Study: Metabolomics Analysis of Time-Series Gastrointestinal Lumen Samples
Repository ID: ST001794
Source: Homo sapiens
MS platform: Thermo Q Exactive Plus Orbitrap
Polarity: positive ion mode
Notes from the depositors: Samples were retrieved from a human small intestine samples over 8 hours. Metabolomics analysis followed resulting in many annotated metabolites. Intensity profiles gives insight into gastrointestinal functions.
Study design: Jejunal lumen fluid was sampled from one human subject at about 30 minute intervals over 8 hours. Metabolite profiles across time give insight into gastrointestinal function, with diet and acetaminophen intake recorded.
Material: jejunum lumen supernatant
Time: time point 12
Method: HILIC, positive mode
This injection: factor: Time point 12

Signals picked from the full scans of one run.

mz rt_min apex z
539.359 1.53 2.6e5 -
274.213 1.53 2.4e6 -
74.097 1.53 1.8e6 -
151.112 1.53 1.4e6 -
345.128 1.53 1.2e6 -
382.271 1.53 1.1e6 -
335.161 1.53 7.2e5 -
133.101 1.53 5.9e5 -
109.101 1.53 4.9e5 -
91.054 1.53 4.8e5 -
125.096 1.53 4.5e5 -
93.070 1.53 3.7e5 -
511.328 1.53 2.8e5 -
81.070 1.53 2.7e5 -
144.102 1.54 1.6e6 -
380.255 1.54 1.3e6 -
88.112 1.54 9.5e5 -
177.103 1.54 6.2e5 -
153.091 1.54 4.6e5 -
152.107 1.54 4.1e5 -
126.092 1.54 3.8e5 -
550.630 1.55 7.7e5 1
399.229 1.55 6.4e5 -
329.150 1.55 6.3e5 -
214.148 1.55 5.7e5 -
629.298 1.55 2.8e5 -
74.097 1.56 1.9e6 -
331.166 1.56 1.2e6 1
330.158 1.56 1.1e6 -
60.045 1.56 9.6e5 -
378.203 1.56 8.7e5 1
397.213 1.56 6.9e5 1
522.599 1.56 2.6e5 -
102.128 1.56 1.4e6 -
245.089 1.56 6.4e5 -
97.040 1.57 7.5e5 -
214.033 1.57 5.8e5 -
86.060 1.57 4.5e5 -
392.317 1.59 4.2e5 1
468.283 1.59 4.2e5 1
437.375 1.59 3.2e5 1
374.306 1.59 2.7e5 -
513.341 1.59 2.6e5 1
102.128 1.61 1.3e6 -
214.036 1.61 3.0e5 -
280.049 1.62 3.3e5 -
214.145 1.63 4.6e5 -
124.087 1.64 4.1e5 -
181.072 1.64 7.1e5 -
212.150 1.66 1.2e6 1
240.181 1.66 9.2e5 -
434.076 1.66 3.5e5 -
74.097 1.67 2.1e6 -
88.112 1.67 8.4e5 -
412.107 1.67 7.5e5 1
307.096 1.67 4.6e5 -
352.154 1.67 2.9e5 -
152.071 1.67 1.6e6 -
79.021 1.68 1.2e6 -
74.097 1.69 2.0e6 -
77.039 1.69 1.5e6 -
182.082 1.69 1.4e6 1
101.079 1.69 5.6e5 -
279.065 1.70 2.4e6 1
239.149 1.70 1.8e6 1
256.176 1.70 1.0e6 1
214.102 1.70 1.0e6 -
322.144 1.71 8.6e5 1
89.071 1.71 4.5e5 -
214.036 1.71 4.3e5 -
196.155 1.71 1.5e6 1
277.086 1.71 1.1e6 1
330.158 1.71 8.0e5 -
254.010 1.71 7.7e5 1
89.060 1.71 7.4e5 -
484.128 1.71 6.5e5 1
110.060 1.71 6.2e5 -
214.147 1.71 5.4e5 -
329.150 1.71 2.9e5 -
266.081 1.71 2.7e5 -
133.086 1.71 2.6e5 -
60.045 1.73 7.5e5 -
360.363 1.74 1.5e6 1
300.203 1.74 5.4e5 -
301.119 1.75 1.6e6 1
368.426 1.75 1.5e6 1
102.128 1.75 1.3e6 -
88.112 1.75 8.5e5 -
442.118 1.75 6.6e5 1
170.118 1.75 6.2e5 1
188.129 1.75 3.8e5 -
233.186 1.75 3.0e5 -
208.097 1.75 2.9e5 -
231.073 1.75 3.7e5 -
118.086 1.77 8.3e5 -
285.124 1.77 2.5e5 -
344.229 1.78 4.4e5 -
340.394 1.78 4.1e5 -
312.363 1.81 5.8e5 1
424.143 1.81 3.5e5 -
534.347 1.81 2.9e5 1
151.097 1.81 1.7e6 1
214.032 1.82 5.5e5 -
388.255 1.82 3.3e5 -
74.097 1.83 2.0e6 -
262.039 1.83 1.8e6 1
101.079 1.83 6.6e5 -
239.149 1.83 2.9e5 -
102.128 1.84 1.3e6 -
279.065 1.84 8.7e5 1
88.112 1.84 8.5e5 -
213.099 1.84 6.5e5 -
182.082 1.84 4.8e5 1
307.096 1.84 2.6e5 -
284.332 1.84 1.0e6 1
230.103 1.84 5.0e5 -
275.161 1.84 3.5e5 -
123.100 1.85 8.7e5 -
426.123 1.86 6.4e5 1
286.140 1.88 1.6e6 1
102.128 1.88 1.3e6 -
291.096 1.88 8.5e5 1
139.051 1.88 7.9e5 -
121.040 1.88 4.5e5 1
114.092 1.88 4.4e5 -
310.075 1.88 3.0e5 -
300.156 1.88 2.8e5 -
77.039 1.88 1.4e6 -
88.112 1.88 8.4e5 -
368.353 1.88 2.6e5 -
293.114 1.89 2.5e5 -
74.097 1.90 2.0e6 -
214.150 1.90 4.6e5 -
104.071 1.91 3.3e5 -
92.037 1.91 2.8e5 -
214.033 1.92 5.7e5 -
322.238 1.92 3.1e5 1
271.082 1.92 3.0e5 -
214.145 1.94 4.4e5 1
102.128 1.95 1.3e6 -
464.183 1.95 9.7e5 1
509.241 1.95 8.1e5 1
88.112 1.96 8.3e5 -
123.100 1.97 7.1e5 -
214.147 1.97 5.5e5 -
144.982 1.98 1.8e6 1
60.045 1.98 7.4e5 1
126.092 1.98 3.9e5 -
478.354 1.99 6.2e5 1
74.097 2.00 2.0e6 -
88.112 2.01 8.4e5 -
298.275 2.01 4.9e5 -
60.045 2.02 7.8e5 -
141.001 2.03 2.2e6 -
242.285 2.03 4.4e5 -
258.280 2.03 2.9e5 -
582.248 2.04 3.6e5 -
77.039 2.05 1.4e6 1
118.065 2.05 2.4e6 -
214.147 2.05 5.2e5 -
214.036 2.05 3.5e5 -
214.033 2.06 5.8e5 1
664.292 2.07 2.9e5 1
74.097 2.07 2.0e6 -
272.234 2.07 5.1e5 1
449.076 2.07 3.9e5 1
471.177 2.07 2.9e5 -
141.001 2.09 2.5e6 -
77.039 2.09 1.8e6 1
214.145 2.09 4.5e5 -
92.037 2.10 3.6e5 -
305.150 2.11 3.6e5 1
214.029 2.11 3.1e5 -
230.248 2.12 7.9e5 1
214.150 2.12 4.4e5 -
264.233 2.13 4.5e5 1
74.097 2.13 1.9e6 -
102.128 2.13 1.2e6 -
88.112 2.13 8.8e5 -
123.100 2.14 8.8e5 -
74.097 2.17 1.9e6 -
315.135 2.19 4.3e5 1
60.045 2.20 8.3e5 -
92.037 2.20 3.1e5 -
481.299 2.20 2.8e5 -
101.079 2.20 5.9e5 -
146.981 2.21 8.4e5 -
214.033 2.21 6.1e5 -
523.078 2.21 3.3e5 -
74.097 2.22 1.9e6 -
214.146 2.23 5.5e5 1
214.030 2.23 4.4e5 -
77.039 2.23 1.8e6 1
335.125 2.23 1.1e6 1
478.198 2.23 2.8e5 1
103.956 2.23 2.7e5 -
522.075 2.24 1.5e6 -
102.128 2.24 1.3e6 -
124.087 2.24 4.0e5 -
144.983 2.24 1.9e6 -
